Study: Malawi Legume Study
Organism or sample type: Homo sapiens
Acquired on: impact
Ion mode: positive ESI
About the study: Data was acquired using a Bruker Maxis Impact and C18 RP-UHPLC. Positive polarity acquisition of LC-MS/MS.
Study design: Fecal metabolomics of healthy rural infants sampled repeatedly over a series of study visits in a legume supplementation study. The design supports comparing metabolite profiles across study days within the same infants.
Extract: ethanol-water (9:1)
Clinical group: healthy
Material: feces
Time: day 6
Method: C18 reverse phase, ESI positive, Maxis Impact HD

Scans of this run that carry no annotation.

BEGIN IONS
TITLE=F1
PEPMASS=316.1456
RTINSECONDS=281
105.0343 4
138.0918 4
149.0597 100
150.0659 14
151.0635 3
180.1022 18
240.0601 8
247.2024 4
258.0679 4
303.1787 9
END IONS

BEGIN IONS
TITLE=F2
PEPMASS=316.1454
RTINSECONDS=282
149.0605 100
150.0627 12
151.0667 3
180.1007 20
240.0564 3
258.0651 6
259.0707 4
303.1744 5
304.1786 3
END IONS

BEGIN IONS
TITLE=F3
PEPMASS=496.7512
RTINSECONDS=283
185.0152 6
189.0076 14
377.0790 6
395.0845 7
451.0809 10
476.2291 14
485.2454 100
485.7455 56
486.2528 13
487.2353 9
END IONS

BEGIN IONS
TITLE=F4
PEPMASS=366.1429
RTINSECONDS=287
104.9833 12
113.0965 10
158.9995 10
179.1037 10
265.1122 10
307.1977 10
316.1219 12
323.1940 13
334.3094 13
366.1418 100
END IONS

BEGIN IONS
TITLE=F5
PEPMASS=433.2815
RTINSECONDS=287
137.0472 100
143.0838 10
223.1282 10
399.3426 10
415.1744 10
415.2758 20
416.2713 12
431.2742 19
431.3210 15
433.2823 84
END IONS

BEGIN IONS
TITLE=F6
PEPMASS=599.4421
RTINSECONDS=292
86.0971 13
117.0917 100
175.1335 47
176.1414 13
181.1210 13
233.1732 12
242.1640 11
291.2144 13
416.1979 11
596.5319 11
END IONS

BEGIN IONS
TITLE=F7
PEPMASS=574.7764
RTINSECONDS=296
107.0844 17
123.1174 20
127.0415 32
185.0172 19
425.1051 23
481.0932 53
554.2598 20
563.2603 100
563.7680 94
564.2772 23
END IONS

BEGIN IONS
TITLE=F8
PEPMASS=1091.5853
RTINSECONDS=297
144.9386 27
331.1053 35
349.1125 34
427.1267 59
445.1285 100
489.1279 25
507.0500 26
507.1349 90
509.1420 32
783.4706 25
END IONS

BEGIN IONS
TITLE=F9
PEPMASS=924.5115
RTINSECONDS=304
127.0403 21
141.0189 17
145.0519 36
423.3250 15
423.3642 100
424.3717 23
567.4160 52
568.4092 12
743.4517 13
922.0020 14
END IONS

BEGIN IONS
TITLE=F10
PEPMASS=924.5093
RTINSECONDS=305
127.0401 17
141.0191 25
145.0502 34
405.3590 19
423.3668 100
424.3727 31
567.4058 54
568.4153 16
922.0246 26
924.5121 20
END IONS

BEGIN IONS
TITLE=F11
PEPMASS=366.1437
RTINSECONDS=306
124.0733 11
135.1190 10
181.0895 11
186.0025 15
221.0688 26
221.1042 11
243.1075 15
258.0250 12
313.6595 12
366.1415 100
END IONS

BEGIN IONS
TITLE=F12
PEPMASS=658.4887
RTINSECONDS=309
117.0907 100
175.1340 12
233.1745 11
234.1796 21
246.0086 9
252.9722 11
291.2264 17
344.2702 12
407.2917 11
656.3207 10
END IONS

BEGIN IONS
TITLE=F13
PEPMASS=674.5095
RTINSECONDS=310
117.0922 23
175.1353 36
337.1048 23
365.1409 39
415.2939 18
518.7907 17
594.9719 21
615.3605 18
672.3323 21
674.5161 100
END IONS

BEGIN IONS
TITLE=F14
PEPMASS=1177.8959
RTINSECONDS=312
357.2812 100
358.2842 21
359.2892 4
375.2932 9
785.5992 29
786.6031 14
787.6105 4
END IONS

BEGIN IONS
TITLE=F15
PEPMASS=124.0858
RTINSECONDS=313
79.0527 4
83.0611 3
124.0876 100
END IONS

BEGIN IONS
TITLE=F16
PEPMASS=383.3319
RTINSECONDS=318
93.0696 8
121.1013 14
161.1283 14
163.1450 12
215.1823 13
255.2101 8
257.2397 8
273.2242 10
365.3195 13
383.3368 100
END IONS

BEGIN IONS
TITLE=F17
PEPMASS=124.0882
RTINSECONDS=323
105.0518 2
124.0871 100
END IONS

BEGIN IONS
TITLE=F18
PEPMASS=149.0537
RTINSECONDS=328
77.0390 26
88.0775 28
98.0227 38
105.0339 100
106.0358 25
114.9632 29
128.0155 20
143.0062 32
END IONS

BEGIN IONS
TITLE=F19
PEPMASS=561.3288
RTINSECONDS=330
87.0443 13
109.1034 12
154.0912 12
164.0782 11
234.8948 11
358.0181 10
388.9529 11
423.1319 11
456.7039 11
561.3306 100
END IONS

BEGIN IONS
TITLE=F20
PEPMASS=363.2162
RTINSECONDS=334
125.9422 63
134.0796 45
136.0774 49
164.0862 74
187.9857 63
194.0758 65
226.9093 100
300.9720 49
321.1901 57
325.9435 61
END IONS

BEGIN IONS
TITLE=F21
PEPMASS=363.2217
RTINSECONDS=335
147.1174 41
154.0385 33
201.0685 32
231.0230 43
234.1494 37
322.2738 35
324.2579 40
325.3315 45
349.2557 35
363.2213 100
END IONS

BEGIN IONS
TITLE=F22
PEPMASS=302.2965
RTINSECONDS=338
81.0700 7
95.0850 8
252.2690 21
254.2881 8
264.2729 15
266.2887 8
282.2811 100
283.2835 24
284.2962 62
285.2931 10
END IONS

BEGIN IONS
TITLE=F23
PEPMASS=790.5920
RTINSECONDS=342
117.0902 53
164.9201 34
184.0714 46
286.1165 42
300.2964 33
317.2170 26
338.6617 31
351.9198 30
435.1677 37
790.5919 100
END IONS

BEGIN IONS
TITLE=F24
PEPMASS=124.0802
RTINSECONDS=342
84.0442 100
END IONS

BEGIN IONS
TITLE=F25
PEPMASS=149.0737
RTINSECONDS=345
105.0158 29
105.0316 100
122.0426 26
131.0652 24
138.0585 29
END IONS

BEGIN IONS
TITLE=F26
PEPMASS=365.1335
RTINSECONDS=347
99.9883 5
120.0776 4
126.0226 9
147.1163 4
183.0808 5
288.8707 5
303.1216 4
305.1079 4
363.2665 7
365.1367 100
END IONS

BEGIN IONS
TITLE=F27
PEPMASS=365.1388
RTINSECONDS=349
115.0614 5
124.0784 5
129.0695 6
187.1576 5
275.9499 4
284.0141 4
285.0237 5
316.8922 4
345.0248 5
365.1392 100
END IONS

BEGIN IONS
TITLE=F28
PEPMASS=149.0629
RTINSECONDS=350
105.0317 14
125.9348 5
149.0591 100
END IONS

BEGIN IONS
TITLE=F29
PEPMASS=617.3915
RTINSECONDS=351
245.9408 9
246.9214 13
247.9332 6
274.9325 8
277.0930 12
393.9749 7
477.9894 10
540.0070 17
558.0189 7
617.3915 100
END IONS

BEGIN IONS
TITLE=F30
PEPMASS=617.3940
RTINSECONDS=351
243.9412 5
254.9262 4
277.0925 5
289.9554 4
393.9734 5
477.9948 4
525.3472 5
526.3431 4
540.0087 9
617.3920 100
END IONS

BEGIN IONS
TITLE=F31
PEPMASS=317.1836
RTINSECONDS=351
95.0827 7
105.0356 13
109.1017 9
149.0597 100
150.0644 17
184.0495 42
254.2855 8
268.3028 34
298.3141 100
299.3219 15
END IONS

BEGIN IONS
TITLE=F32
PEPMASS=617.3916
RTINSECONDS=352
243.9440 20
245.9392 36
247.9348 25
274.9356 20
277.0980 17
289.9442 17
475.9984 22
525.3437 16
540.0042 28
617.3924 100
END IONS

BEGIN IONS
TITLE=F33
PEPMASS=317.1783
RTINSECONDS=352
81.0702 5
149.0606 100
150.0648 9
184.0522 15
268.3029 20
269.3073 5
280.3041 9
281.2953 5
298.3116 78
299.3122 9
END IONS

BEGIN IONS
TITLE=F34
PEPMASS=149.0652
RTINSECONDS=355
93.0618 21
95.0477 41
105.0338 100
110.0724 49
END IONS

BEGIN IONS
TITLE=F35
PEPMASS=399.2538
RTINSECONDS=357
104.1071 12
111.0431 12
167.1844 13
199.0734 53
225.0884 17
299.1648 100
329.9584 12
337.1006 12
397.2915 16
399.2568 62
END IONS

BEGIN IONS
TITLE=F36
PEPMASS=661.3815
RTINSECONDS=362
163.0713 3
187.1333 3
271.0708 4
315.3045 4
337.1068 7
542.7361 3
608.5235 3
658.3609 3
659.2393 3
661.3806 100
END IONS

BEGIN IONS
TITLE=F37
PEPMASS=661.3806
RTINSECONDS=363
191.1322 8
265.0139 6
317.2242 6
337.1119 12
365.1407 10
422.8964 10
546.8644 5
584.7852 8
641.3359 6
661.3843 100
END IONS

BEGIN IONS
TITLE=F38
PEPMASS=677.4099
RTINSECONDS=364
314.2248 8
337.1017 12
338.1042 19
365.1391 40
366.1493 16
404.7934 7
504.1359 10
538.5212 8
631.4112 19
677.4143 100
END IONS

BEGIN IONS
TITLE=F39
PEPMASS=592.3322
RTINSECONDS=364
180.1045 50
241.1394 16
273.1674 19
301.1543 100
302.1543 21
303.1710 54
304.1829 20
343.1634 46
466.2393 28
592.3409 32
END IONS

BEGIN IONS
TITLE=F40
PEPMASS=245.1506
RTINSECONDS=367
124.0855 15
136.9247 6
147.1135 6
190.9628 8
192.8985 7
202.1894 6
212.1517 9
221.1553 16
235.1459 6
245.1507 100
END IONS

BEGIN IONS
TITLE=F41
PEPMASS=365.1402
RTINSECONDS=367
157.0216 4
184.8668 3
219.8951 3
228.8286 5
249.1747 3
275.1533 17
293.1616 5
321.1711 4
349.2982 4
365.1402 100
END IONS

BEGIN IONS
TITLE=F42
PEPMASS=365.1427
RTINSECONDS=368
83.0893 5
163.0855 5
195.1276 7
202.0034 5
216.0012 6
275.1568 20
324.1708 4
349.2886 5
350.2962 4
365.1388 100
END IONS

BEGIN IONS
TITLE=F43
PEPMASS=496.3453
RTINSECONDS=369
104.1069 26
142.0269 6
184.0750 98
185.0772 10
199.0351 5
313.2767 6
366.2298 6
414.3140 5
478.3374 8
496.3466 100
END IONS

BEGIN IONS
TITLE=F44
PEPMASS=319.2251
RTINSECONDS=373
83.0856 11
102.0888 9
129.9430 9
167.0548 9
177.1179 9
187.0704 12
201.1203 9
299.3172 10
317.3241 15
319.2260 100
END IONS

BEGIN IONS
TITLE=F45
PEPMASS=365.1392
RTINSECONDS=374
97.0682 4
123.0478 4
125.0359 5
285.7281 5
317.2586 6
322.9635 5
345.3422 5
363.2089 4
363.3410 6
365.1362 100
END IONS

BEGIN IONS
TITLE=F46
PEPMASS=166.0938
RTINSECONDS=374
81.0450 13
84.9591 39
102.9687 11
109.0624 12
109.1008 14
124.0878 100
125.9876 14
147.9713 10
148.0907 16
162.0096 26
END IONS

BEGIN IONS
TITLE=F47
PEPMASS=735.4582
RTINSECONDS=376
136.0737 8
183.1444 9
184.9888 8
373.1105 8
415.9548 8
425.2440 10
615.2269 9
674.9857 9
689.4437 13
735.4606 100
END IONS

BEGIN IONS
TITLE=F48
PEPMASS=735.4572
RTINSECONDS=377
184.0757 16
254.2059 8
357.2418 9
439.3030 9
549.3559 8
584.1856 10
689.4379 8
691.4501 13
732.5549 17
735.4576 100
END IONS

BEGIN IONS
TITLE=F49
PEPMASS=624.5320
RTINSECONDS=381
323.2589 100
324.2625 19
622.0355 14
END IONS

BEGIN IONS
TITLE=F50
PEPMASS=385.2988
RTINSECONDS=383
105.9312 7
125.0243 6
147.1187 7
203.1756 7
227.1789 9
234.2060 6
321.2168 11
357.2338 10
367.3297 13
385.2962 100
END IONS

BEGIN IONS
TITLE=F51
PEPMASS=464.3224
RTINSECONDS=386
121.9030 9
155.0130 17
165.0917 10
172.9991 10
292.3024 31
310.3105 14
311.3122 11
327.2861 22
462.2945 13
464.3196 100
END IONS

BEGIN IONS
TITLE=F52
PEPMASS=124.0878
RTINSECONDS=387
79.0547 2
124.0880 100
END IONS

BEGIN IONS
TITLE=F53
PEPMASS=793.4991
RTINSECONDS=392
138.0118 10
291.9934 9
337.1073 10
338.1074 9
399.2180 8
499.1615 8
689.4633 9
789.5515 12
791.5344 9
793.4969 100
END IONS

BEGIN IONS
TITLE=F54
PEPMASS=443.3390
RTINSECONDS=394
138.0614 6
159.1120 6
164.0183 11
165.0913 14
192.1464 5
220.9467 5
359.0881 5
395.3272 5
409.3355 8
443.3379 100
END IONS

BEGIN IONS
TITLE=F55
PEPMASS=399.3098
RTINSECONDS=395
129.0190 3
166.0735 3
227.9852 3
296.2764 3
309.1795 4
344.2172 3
350.0082 3
379.3300 3
397.2073 3
399.3137 100
END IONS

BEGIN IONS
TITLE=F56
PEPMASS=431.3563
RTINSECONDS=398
151.0769 58
175.1151 11
177.0945 8
203.1091 11
221.1142 14
249.2648 6
275.2007 6
293.2924 7
413.3383 15
431.3589 100
END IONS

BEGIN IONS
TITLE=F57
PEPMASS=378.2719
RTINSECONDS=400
195.1327 50
209.1088 57
233.0830 54
242.1095 39
281.1403 39
319.1669 55
359.3513 41
360.3532 43
376.3133 50
378.2706 100
END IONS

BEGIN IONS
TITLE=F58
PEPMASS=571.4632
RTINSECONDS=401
89.0627 16
133.0882 23
135.0867 23
313.2788 24
371.1901 15
371.2277 100
372.2357 20
502.1156 13
553.4425 21
569.3635 37
END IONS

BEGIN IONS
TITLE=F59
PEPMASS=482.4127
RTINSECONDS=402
89.0605 32
177.1160 17
240.1056 11
283.1761 100
284.1836 21
299.2661 18
313.2801 21
337.1250 16
339.2963 27
340.2893 10
END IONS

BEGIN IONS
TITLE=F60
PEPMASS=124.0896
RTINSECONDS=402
84.0495 3
115.9677 1
124.0874 100
END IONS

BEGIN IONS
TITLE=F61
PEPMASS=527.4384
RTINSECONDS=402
89.0606 13
133.0875 46
177.1197 11
327.2044 100
328.2199 17
341.3075 11
509.4070 17
525.3661 15
525.8629 19
527.4352 12
END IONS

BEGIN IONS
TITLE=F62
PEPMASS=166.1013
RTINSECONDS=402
81.0436 8
84.9530 5
107.0640 6
108.0615 5
122.1047 8
124.0874 73
125.9900 6
148.0887 19
150.0624 9
166.0977 100
END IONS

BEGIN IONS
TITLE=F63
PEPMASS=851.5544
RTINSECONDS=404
377.2712 100
378.2767 14
485.8374 16
497.1215 18
705.4592 14
805.5359 32
806.4512 14
806.5427 35
847.5933 18
848.5959 22
END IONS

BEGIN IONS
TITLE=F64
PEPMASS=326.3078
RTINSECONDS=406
77.0036 6
93.0710 6
113.1334 6
137.1407 8
146.1033 8
154.0168 7
267.1065 6
308.3187 9
309.2864 8
326.3121 100
END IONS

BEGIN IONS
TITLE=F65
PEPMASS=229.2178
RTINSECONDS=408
83.0865 8
87.0505 10
89.0513 14
103.0752 15
109.1020 7
133.0987 8
154.0847 8
161.0990 8
211.2066 9
229.2204 100
END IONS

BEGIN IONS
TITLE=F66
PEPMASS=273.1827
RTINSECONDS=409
89.0592 3
110.0771 3
134.1028 3
145.1276 3
163.1181 3
230.1422 5
230.2355 6
255.1618 3
270.3170 3
273.1825 100
END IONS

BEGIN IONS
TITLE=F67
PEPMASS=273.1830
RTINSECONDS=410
100.1209 5
111.1178 5
148.0893 5
149.0866 5
211.2006 5
222.1206 5
231.2242 11
245.1429 5
249.2370 5
273.1819 100
END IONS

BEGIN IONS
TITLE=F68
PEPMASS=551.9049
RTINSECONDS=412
80.9411 50
117.0928 68
142.0251 47
175.1369 100
271.2149 44
344.9740 53
371.2282 53
391.0427 44
447.9558 74
548.4401 45
END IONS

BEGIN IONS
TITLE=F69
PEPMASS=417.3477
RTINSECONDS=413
104.9847 7
121.1012 7
122.0643 7
184.0860 6
247.9971 6
343.1453 7
382.0138 8
401.7518 10
415.3267 11
417.3510 100
END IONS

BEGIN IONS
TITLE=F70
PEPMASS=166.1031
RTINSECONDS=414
93.0706 14
107.0609 9
124.0883 100
125.0820 17
125.9884 14
137.0192 11
148.0845 16
149.0942 9
END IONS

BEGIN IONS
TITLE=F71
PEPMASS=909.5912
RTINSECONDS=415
148.0775 10
183.2133 10
317.0564 10
354.9841 10
611.8800 11
806.5437 13
815.7246 10
863.2147 13
863.5651 13
909.5917 100
END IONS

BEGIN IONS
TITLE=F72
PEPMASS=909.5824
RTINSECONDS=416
195.0980 6
282.2831 8
306.9773 7
321.2893 7
439.1618 8
501.2776 8
602.4164 6
805.5570 9
863.5858 8
909.5856 100
END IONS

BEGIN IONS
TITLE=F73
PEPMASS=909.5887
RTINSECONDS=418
87.0451 7
88.0497 6
283.1153 5
330.9798 5
444.2332 5
503.1635 5
863.6052 6
905.6337 11
906.6249 6
909.5817 100
END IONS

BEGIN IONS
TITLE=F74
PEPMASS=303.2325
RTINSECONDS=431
125.0623 8
187.1197 9
195.1437 6
217.9924 7
221.0723 8
235.9993 11
280.8968 8
283.2796 7
299.2821 12
303.2355 100
END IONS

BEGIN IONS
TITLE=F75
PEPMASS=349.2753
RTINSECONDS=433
95.0880 5
107.0688 5
119.0866 5
133.0847 5
184.0731 8
201.1306 6
235.2141 5
330.2185 6
346.2567 7
349.2755 100
END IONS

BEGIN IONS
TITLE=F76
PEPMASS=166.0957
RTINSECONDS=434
84.0458 6
109.0676 4
110.0705 4
121.0802 5
123.0909 5
124.0873 100
125.0815 4
144.0838 5
148.0934 3
151.0161 6
END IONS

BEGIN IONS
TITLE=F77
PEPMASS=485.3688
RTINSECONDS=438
90.9798 7
121.0651 9
145.0971 7
206.0818 8
269.1385 7
313.2802 7
337.1233 8
482.3739 6
483.4390 6
485.3664 100
END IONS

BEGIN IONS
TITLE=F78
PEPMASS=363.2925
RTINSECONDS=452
84.0908 2
239.0621 2
253.0271 2
263.0912 3
281.1332 2
307.1456 2
320.2072 2
348.1640 2
361.3529 2
363.2892 100
END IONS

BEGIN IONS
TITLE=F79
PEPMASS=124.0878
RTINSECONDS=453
83.0597 5
124.0889 100
END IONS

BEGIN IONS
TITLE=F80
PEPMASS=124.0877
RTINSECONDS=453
81.0693 1
82.9356 2
83.0611 3
84.0474 4
124.0887 100
END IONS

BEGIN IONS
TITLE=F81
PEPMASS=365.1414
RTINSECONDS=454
219.0972 3
223.1027 3
243.1036 4
322.1566 3
325.2108 4
331.0838 3
363.1845 4
363.2110 3
363.2899 33
365.1404 100
END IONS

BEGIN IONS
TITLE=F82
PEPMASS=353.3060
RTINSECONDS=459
181.0877 9
196.0853 9
208.9481 9
230.1418 10
308.8903 10
331.2991 13
351.0665 11
351.1857 19
351.2899 18
353.3073 100
END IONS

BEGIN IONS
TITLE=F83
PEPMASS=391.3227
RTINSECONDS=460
174.1310 3
187.1210 4
220.1763 3
305.2564 3
323.1162 3
377.3405 3
389.2047 4
389.2335 3
389.3109 23
391.3237 100
END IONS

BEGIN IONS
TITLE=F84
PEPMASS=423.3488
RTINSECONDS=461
163.0012 9
195.1215 12
367.2039 9
377.9997 11
385.2426 9
421.2155 9
421.2531 18
421.2690 20
421.3137 12
423.3504 100
END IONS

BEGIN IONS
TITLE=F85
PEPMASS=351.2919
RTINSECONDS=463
95.0872 10
108.9959 9
231.1467 9
285.8417 11
305.2871 9
335.1635 10
345.9646 10
349.1803 10
349.2134 21
351.2914 100
END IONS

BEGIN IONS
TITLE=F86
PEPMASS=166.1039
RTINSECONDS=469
83.0220 4
83.0592 4
84.0417 4
107.0603 4
123.0913 3
124.0867 76
125.0879 11
148.0891 4
149.0799 6
166.1000 100
END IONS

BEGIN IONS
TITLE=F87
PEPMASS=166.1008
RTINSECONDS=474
111.0853 4
124.0887 100
125.0731 6
125.0926 7
126.0796 5
148.0865 6
149.0878 7
150.0605 4
151.0125 3
166.0988 95
END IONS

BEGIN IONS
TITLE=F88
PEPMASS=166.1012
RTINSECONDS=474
83.0629 8
84.0477 4
107.0569 6
123.0955 5
124.0880 85
125.0898 10
131.0810 6
148.0878 19
148.1172 8
166.0997 100
END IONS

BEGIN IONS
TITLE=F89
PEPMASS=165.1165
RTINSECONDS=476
83.0624 5
84.0448 14
108.0685 8
122.0853 5
124.0881 100
125.0710 7
148.0879 15
149.0744 6
END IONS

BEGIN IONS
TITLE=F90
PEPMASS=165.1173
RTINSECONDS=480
83.0600 16
105.0350 5
109.0773 6
123.0554 6
124.0553 5
124.0885 100
125.0765 7
146.0988 6
148.0878 20
165.1138 27
END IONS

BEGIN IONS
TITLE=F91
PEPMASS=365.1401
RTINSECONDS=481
182.8882 2
197.1155 2
217.1280 2
249.1865 2
303.0588 2
345.0647 2
349.8810 2
363.1956 2
363.2449 2
365.1422 100
END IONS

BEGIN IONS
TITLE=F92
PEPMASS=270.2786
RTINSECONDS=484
83.0855 100
99.0828 52
124.0863 80
150.1048 55
156.0089 77
162.0677 59
174.0945 57
175.1111 75
202.0930 59
255.2558 66
END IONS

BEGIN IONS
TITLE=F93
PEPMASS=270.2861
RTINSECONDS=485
83.0489 4
125.0986 4
128.0407 4
148.0863 5
184.8924 4
191.1853 4
211.0526 4
224.1173 5
230.1437 14
270.2829 100
END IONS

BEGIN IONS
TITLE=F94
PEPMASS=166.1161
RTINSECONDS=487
83.0638 3
84.0627 4
107.0603 6
112.9573 4
123.0995 4
124.0881 100
125.0708 8
126.0913 4
148.0879 20
151.0069 3
END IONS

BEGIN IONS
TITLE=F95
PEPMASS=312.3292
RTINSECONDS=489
125.0236 8
149.0613 26
149.0977 9
151.0109 9
175.9503 9
181.0773 8
191.1522 8
193.0853 9
270.2871 12
312.3329 100
END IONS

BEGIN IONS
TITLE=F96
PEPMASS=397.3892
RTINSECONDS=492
123.1189 21
135.1159 30
139.1548 36
147.1216 75
175.1491 23
189.1622 22
226.9568 28
337.1007 26
337.1270 23
397.3932 100
END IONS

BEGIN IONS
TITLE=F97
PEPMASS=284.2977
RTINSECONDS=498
80.9490 13
84.0774 6
97.1001 6
138.0952 6
203.1606 8
215.1283 8
217.8895 7
246.0938 6
254.1129 13
284.2989 100
END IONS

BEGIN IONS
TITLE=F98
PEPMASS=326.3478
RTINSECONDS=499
80.9488 7
90.9547 10
111.0837 7
148.0123 12
158.9642 13
203.8699 10
234.1004 8
269.0993 12
283.1527 9
326.3487 100
END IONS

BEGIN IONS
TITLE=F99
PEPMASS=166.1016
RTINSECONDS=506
81.0430 4
84.0495 4
121.0877 4
124.0882 97
125.0848 6
139.0674 3
149.0906 6
166.1010 100
END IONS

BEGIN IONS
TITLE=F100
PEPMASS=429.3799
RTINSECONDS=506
90.9797 12
158.9703 7
177.0946 7
184.8949 7
216.1495 7
226.9572 34
427.1982 10
427.2791 9
427.3136 16
429.3843 100
END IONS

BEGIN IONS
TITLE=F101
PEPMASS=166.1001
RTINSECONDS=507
108.0059 3
124.0897 100
125.0791 10
148.0944 7
149.0853 6
161.0983 3
166.1005 78
END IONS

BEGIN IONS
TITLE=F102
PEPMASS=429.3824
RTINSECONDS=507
90.9786 20
95.0871 8
167.1046 8
184.8954 14
226.9561 38
427.2271 8
427.2653 11
427.3085 40
427.3549 14
429.3833 100
END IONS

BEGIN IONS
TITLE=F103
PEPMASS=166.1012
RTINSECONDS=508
83.0626 12
99.0510 5
109.0812 4
122.0727 6
123.0918 7
124.0893 90
125.0699 8
125.0885 11
148.0871 13
166.0999 100
END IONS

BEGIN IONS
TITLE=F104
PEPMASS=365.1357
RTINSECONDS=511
90.9756 16
158.9664 8
185.8664 3
193.0458 4
195.9686 6
243.0966 5
252.8682 7
347.1288 3
363.1916 3
365.1372 100
END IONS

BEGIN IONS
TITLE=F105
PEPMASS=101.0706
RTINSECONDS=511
84.0786 4
101.0699 100
END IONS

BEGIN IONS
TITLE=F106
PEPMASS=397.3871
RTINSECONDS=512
89.0560 48
158.9617 54
203.1535 46
226.9487 72
295.1543 67
295.9009 56
337.1087 78
374.1881 54
395.2155 100
395.2482 57
END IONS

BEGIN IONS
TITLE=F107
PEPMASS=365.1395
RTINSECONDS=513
79.0523 3
90.9764 10
123.0420 3
184.8888 4
207.1011 3
226.9508 3
252.8737 3
324.1800 3
363.1895 4
365.1371 100
END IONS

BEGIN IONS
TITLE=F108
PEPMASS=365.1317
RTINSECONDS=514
85.1023 3
158.9632 3
181.0967 3
184.8894 4
226.9507 10
237.1230 3
251.1307 3
252.8696 7
322.1987 3
365.1358 100
END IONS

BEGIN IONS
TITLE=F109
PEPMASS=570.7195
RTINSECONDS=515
175.1291 12
185.1497 11
186.1216 19
215.1477 24
254.0437 11
282.2697 12
338.1035 12
496.6869 12
506.8245 12
570.7184 100
END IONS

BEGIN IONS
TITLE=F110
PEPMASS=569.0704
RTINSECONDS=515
117.0890 90
264.2673 84
274.2053 66
310.3100 84
325.2189 100
331.2180 69
404.3517 64
433.8583 74
563.3644 67
566.4412 62
END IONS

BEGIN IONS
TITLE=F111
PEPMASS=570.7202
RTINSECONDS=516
99.0805 12
117.0921 9
175.1379 13
215.1431 12
264.2692 16
273.1969 9
525.3564 9
554.5129 13
555.5173 10
570.7192 100
END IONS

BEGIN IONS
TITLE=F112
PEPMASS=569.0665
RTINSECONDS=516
158.9622 100
184.8913 63
200.8675 61
264.2688 86
282.2806 59
307.1868 68
325.8068 58
362.9282 83
430.9202 83
536.5222 73
END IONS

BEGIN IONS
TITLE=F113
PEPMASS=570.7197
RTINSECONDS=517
81.0321 15
117.0872 12
118.0926 6
186.1265 22
233.1754 7
286.8717 7
302.2029 7
329.1982 6
337.0987 8
570.7141 100
END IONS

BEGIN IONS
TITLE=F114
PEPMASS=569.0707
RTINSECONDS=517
81.0307 66
117.0921 100
186.1179 46
215.1487 53
273.1839 51
311.3166 58
352.7994 46
362.9234 49
468.2271 45
567.3599 46
END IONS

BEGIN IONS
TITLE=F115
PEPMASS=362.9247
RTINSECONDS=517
82.9439 16
90.9745 70
158.9617 23
167.0682 16
184.8880 13
199.0607 16
226.9525 100
235.0953 13
265.1425 15
361.1606 26
END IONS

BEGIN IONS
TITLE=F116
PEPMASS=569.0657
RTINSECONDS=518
117.0899 60
175.1334 54
186.1206 49
215.1467 100
264.2725 53
267.1761 45
273.1891 41
407.3127 37
430.9220 38
552.5398 37
END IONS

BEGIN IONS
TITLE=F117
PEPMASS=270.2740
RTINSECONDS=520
85.1000 25
124.0386 24
147.0995 16
148.0842 40
184.8892 19
203.9671 30
211.1036 20
227.1229 24
230.1465 100
231.1161 34
END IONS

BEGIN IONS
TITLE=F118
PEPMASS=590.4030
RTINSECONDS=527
101.0961 6
117.0894 14
186.1250 6
233.1724 5
577.2288 6
587.4155 5
587.5485 100
588.5527 43
588.8948 5
590.3998 72
END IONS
